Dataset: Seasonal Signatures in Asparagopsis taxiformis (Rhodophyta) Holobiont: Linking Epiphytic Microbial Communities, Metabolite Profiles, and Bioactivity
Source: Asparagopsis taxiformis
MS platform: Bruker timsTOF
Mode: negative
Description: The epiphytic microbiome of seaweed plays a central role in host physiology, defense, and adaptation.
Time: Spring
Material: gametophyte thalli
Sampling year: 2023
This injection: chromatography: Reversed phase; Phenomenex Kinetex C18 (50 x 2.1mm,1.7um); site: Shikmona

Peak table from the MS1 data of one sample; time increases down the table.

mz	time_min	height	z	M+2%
430.2490	8.59	1.4e3	-	-
700.9679	8.59	1.3e3	-	-
316.7400	8.59	1.2e3	-	-
489.2685	8.61	2.2e3	-	-
174.8411	8.61	1.2e3	-	-
798.8584	8.63	2.4e3	-	-
736.9414	8.63	1.7e3	-	-
698.9657	8.63	1.5e3	-	-
136.8776	8.63	1.5e3	-	-
504.8604	8.63	1.4e3	-	-
796.8596	8.63	1.4e3	-	-
844.8470	8.64	3.0e3	-	-
804.8933	8.64	2.4e3	-	-
762.8830	8.64	1.8e3	-	-
511.1118	8.66	1.6e3	-	-
812.9237	8.66	1.4e3	-	-
734.9113	8.68	2.6e3	-	-
770.8845	8.71	1.7e3	-	-
553.0614	8.73	2.9e3	-	-
549.0681	8.73	2.2e3	-	-
365.2184	8.75	1.9e3	-	-
641.0391	8.77	2.3e3	-	-
331.2890	8.77	2.2e3	-	-
522.3825	8.77	2.1e3	-	-
481.3322	8.80	2.1e3	-	-
534.3822	8.80	1.7e3	-	-
270.2521	8.80	1.4e3	-	-
752.8918	8.80	1.4e3	-	-
828.8770	8.80	1.3e3	-	-
758.9162	8.82	1.8e3	-	-
680.9590	8.84	1.5e3	-	-
469.2382	8.87	2.1e3	-	-
822.8502	8.87	2.1e3	-	-
858.8255	8.87	1.7e3	-	-
403.2876	8.87	1.1e3	-	-
756.9234	8.89	2.7e3	-	-
824.8492	8.89	2.1e3	-	-
754.9260	8.89	1.9e3	-	-
810.8748	8.91	1.5e3	-	-
874.8627	8.94	1.9e3	-	-
894.8482	8.94	1.3e3	-	-
774.9487	8.96	2.9e3	-	-
663.5045	8.96	2.7e3	-	-
373.2034	8.96	2.2e3	-	-
305.2486	8.96	2.1e3	-	-
659.2816	8.96	1.7e3	-	-
856.8571	8.99	2.8e3	-	-
355.3225	8.99	1.4e3	-	-
411.2583	8.99	1.2e3	-	-
154.9474	9.01	1.7e3	-	-
876.8476	9.01	1.6e3	-	-
369.2810	9.01	1.5e3	-	-
838.8800	9.04	1.6e3	-	-
714.9176	9.04	1.3e3	-	-
236.1050	9.04	1.1e3	-	-
465.2244	9.07	2.5e3	-	-
716.9198	9.07	1.9e3	-	-
425.1856	9.07	1.6e3	-	-
718.9478	9.10	2.3e3	-	-
692.2892	9.10	2.0e3	-	-
798.8819	9.10	1.5e3	-	-
886.8669	9.13	2.9e3	-	-
720.9464	9.13	2.5e3	-	-
684.9725	9.13	2.3e3	-	-
682.9726	9.13	2.2e3	-	-
922.8431	9.13	1.9e3	-	-
878.8075	9.16	2.9e3	-	-
814.9128	9.16	2.6e3	-	-
816.9094	9.16	2.1e3	-	-
349.2366	9.16	2.1e3	-	-
658.9874	9.16	2.0e3	-	-
882.8025	9.16	1.9e3	-	-
846.8290	9.16	1.6e3	-	-
888.8360	9.19	1.9e3	-	-
772.8744	9.19	1.8e3	-	-
489.1901	9.19	1.8e3	-	-
904.8485	9.19	1.6e3	-	-
738.8960	9.19	1.5e3	-	-
469.2295	9.22	2.2e3	-	-
774.8733	9.22	1.5e3	-	-
410.2660	9.25	2.9e3	-	-
858.8694	9.25	2.8e3	-	-
736.8983	9.25	2.1e3	-	-
780.8482	9.28	2.6e3	-	-
816.8238	9.28	2.1e3	-	-
682.3319	9.28	1.7e3	-	-
732.9341	9.28	1.5e3	-	-
529.0796	9.31	2.5e3	-	-
828.8914	9.31	2.3e3	-	-
910.7982	9.31	2.2e3	-	-
456.2712	9.31	1.9e3	-	-
734.9035	9.31	1.5e3	-	-
830.8922	9.31	1.4e3	-	-
127.0012	9.34	2.4e3	-	-
536.2944	9.34	2.3e3	-	-
678.2771	9.34	2.2e3	-	-
864.8120	9.34	1.6e3	-	-
489.2690	9.34	1.3e3	-	-
525.3799	9.38	2.8e3	-	-
345.0156	9.38	2.2e3	-	-
